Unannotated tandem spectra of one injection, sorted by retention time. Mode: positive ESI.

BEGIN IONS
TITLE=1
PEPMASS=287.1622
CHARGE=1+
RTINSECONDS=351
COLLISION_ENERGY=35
268.8713 51
252.0535 15
251.1188 100
249.9518 50
248.0252 62
212.1047 30
211.0130 53
210.1245 31
209.1260 28
114.9636 17
END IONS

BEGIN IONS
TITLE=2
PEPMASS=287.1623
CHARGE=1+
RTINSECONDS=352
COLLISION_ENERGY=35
268.9992 81
251.0988 43
249.9550 83
248.0492 26
212.0960 22
211.1010 100
210.1208 23
208.9032 31
185.0797 21
133.0696 11
END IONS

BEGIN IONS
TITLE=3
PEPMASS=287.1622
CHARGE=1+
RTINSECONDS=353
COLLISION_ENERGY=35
270.1204 11
269.0612 100
251.1266 11
249.9799 20
213.1611 14
211.0410 38
208.9737 23
184.9391 16
168.1927 19
155.1758 19
END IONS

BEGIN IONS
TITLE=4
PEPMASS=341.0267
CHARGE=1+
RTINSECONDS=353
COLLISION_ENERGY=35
208.9892 100
END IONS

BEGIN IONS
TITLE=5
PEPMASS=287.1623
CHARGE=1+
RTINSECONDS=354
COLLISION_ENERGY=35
269.0634 100
251.1521 8
250.2023 11
215.1095 4
211.0834 6
195.9901 6
185.0764 19
155.1530 36
136.9076 6
END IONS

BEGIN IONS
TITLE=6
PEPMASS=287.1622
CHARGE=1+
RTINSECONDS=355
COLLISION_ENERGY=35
270.1119 12
268.9542 100
251.0917 11
250.1727 13
242.8268 7
215.0692 8
188.8864 12
185.1086 14
156.0413 9
155.1790 16
END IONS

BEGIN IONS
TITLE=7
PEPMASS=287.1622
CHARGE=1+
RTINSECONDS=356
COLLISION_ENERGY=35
268.8393 100
251.9653 5
251.0441 20
248.0225 4
215.0639 15
207.0677 4
197.0619 5
171.0875 3
155.1514 11
END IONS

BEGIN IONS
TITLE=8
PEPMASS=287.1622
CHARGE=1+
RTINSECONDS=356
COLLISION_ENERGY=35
269.9059 9
269.0082 100
250.8039 11
215.0846 7
210.9631 3
207.0600 7
198.1634 10
197.2521 4
156.0792 5
155.0919 3
END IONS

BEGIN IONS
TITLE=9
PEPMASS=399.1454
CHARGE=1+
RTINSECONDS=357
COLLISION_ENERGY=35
299.0853 5
298.0515 41
264.0811 3
251.1122 10
250.0755 100
136.0832 4
END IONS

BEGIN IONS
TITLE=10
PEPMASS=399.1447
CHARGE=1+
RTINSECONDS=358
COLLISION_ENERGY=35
299.1422 5
298.0908 41
251.1921 10
250.1168 100
136.1606 3
END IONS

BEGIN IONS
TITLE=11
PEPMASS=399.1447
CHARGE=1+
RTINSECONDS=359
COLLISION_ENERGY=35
299.1229 6
298.0584 42
251.2086 11
250.1230 100
136.1719 4
END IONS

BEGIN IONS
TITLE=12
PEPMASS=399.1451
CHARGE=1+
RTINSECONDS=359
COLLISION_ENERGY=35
299.1846 6
298.0947 37
264.0733 3
251.0906 9
250.0714 100
136.0471 3
END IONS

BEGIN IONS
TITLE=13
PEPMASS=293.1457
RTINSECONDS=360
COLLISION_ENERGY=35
249.1532 65
173.1489 4
147.0710 100
130.1537 5
END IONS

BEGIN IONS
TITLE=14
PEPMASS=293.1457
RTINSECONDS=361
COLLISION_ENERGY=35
249.0734 73
147.0907 100
130.0528 6
END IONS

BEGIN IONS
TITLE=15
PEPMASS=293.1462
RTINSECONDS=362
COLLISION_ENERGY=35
249.1371 100
173.1740 5
147.0784 93
130.1496 6
END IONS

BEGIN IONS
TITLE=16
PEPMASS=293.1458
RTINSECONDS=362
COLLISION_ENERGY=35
249.0853 100
173.1279 4
147.0936 41
END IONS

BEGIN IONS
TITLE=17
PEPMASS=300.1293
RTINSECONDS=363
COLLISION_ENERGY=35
120.1393 100
END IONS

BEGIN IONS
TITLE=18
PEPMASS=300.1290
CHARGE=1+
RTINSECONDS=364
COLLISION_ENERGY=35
120.1120 100
END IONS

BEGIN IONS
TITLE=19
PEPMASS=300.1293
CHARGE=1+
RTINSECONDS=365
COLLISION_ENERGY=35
120.0977 100
END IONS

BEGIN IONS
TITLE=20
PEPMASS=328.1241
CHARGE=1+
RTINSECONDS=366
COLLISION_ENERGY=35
310.1485 5
207.1050 4
148.0280 100
130.0564 7
120.0983 5
END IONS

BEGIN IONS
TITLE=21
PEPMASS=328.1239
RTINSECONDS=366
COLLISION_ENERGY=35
310.1434 4
250.8958 3
148.1183 100
130.0805 6
120.1545 4
END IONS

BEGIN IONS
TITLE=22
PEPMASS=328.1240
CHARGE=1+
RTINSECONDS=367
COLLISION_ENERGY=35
148.0840 100
130.0326 7
END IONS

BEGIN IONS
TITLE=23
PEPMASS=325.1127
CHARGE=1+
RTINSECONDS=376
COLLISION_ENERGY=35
307.1718 6
288.9298 100
288.2976 21
270.9811 28
258.7481 14
253.0352 10
217.0271 4
162.9926 14
144.9953 7
127.1457 6
END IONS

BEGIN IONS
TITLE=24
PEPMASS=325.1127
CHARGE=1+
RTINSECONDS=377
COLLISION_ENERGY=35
307.0471 8
288.8279 100
288.1200 14
271.1043 30
259.1225 11
252.9781 10
247.1789 4
162.9397 13
144.9811 8
127.0434 6
END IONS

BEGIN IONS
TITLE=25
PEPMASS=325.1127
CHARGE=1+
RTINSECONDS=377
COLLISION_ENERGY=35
307.0825 8
288.9227 100
288.3180 28
271.0034 30
258.9452 13
258.2083 5
253.0127 11
163.0511 14
145.0155 9
127.0775 7
END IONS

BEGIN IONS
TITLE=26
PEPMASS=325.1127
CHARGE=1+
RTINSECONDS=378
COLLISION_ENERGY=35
307.1279 7
288.9502 100
288.2643 20
271.0337 30
258.8819 14
258.1603 4
252.9999 9
247.1264 4
163.1430 11
145.0525 6
END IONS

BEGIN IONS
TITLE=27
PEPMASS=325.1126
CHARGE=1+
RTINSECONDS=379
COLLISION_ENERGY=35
307.0323 6
288.7701 100
271.0326 26
258.8981 11
253.0677 9
162.9683 10
145.1593 6
127.1223 6
END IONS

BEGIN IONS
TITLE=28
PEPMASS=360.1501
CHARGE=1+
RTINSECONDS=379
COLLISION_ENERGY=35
342.0469 5
325.8734 3
324.8746 100
288.8021 7
180.0671 3
163.0321 9
END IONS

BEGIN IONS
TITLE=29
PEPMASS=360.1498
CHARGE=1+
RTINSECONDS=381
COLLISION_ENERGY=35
342.0726 5
325.9503 5
324.8898 100
288.8863 7
162.9300 9
END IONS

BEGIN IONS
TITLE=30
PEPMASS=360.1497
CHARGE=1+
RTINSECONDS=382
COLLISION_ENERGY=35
342.0715 6
326.0125 4
324.8904 100
288.8835 7
270.8976 3
162.9468 8
END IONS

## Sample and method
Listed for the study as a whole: Lotus japonicus, blank sample
MS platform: LTQ-FT (Thermo Fisher Scientific)
Sample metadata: ecotype: MG-20; organism: Lotus japonicus; tissue: flower
Title: Lotus japonicus flower metabolite analysis
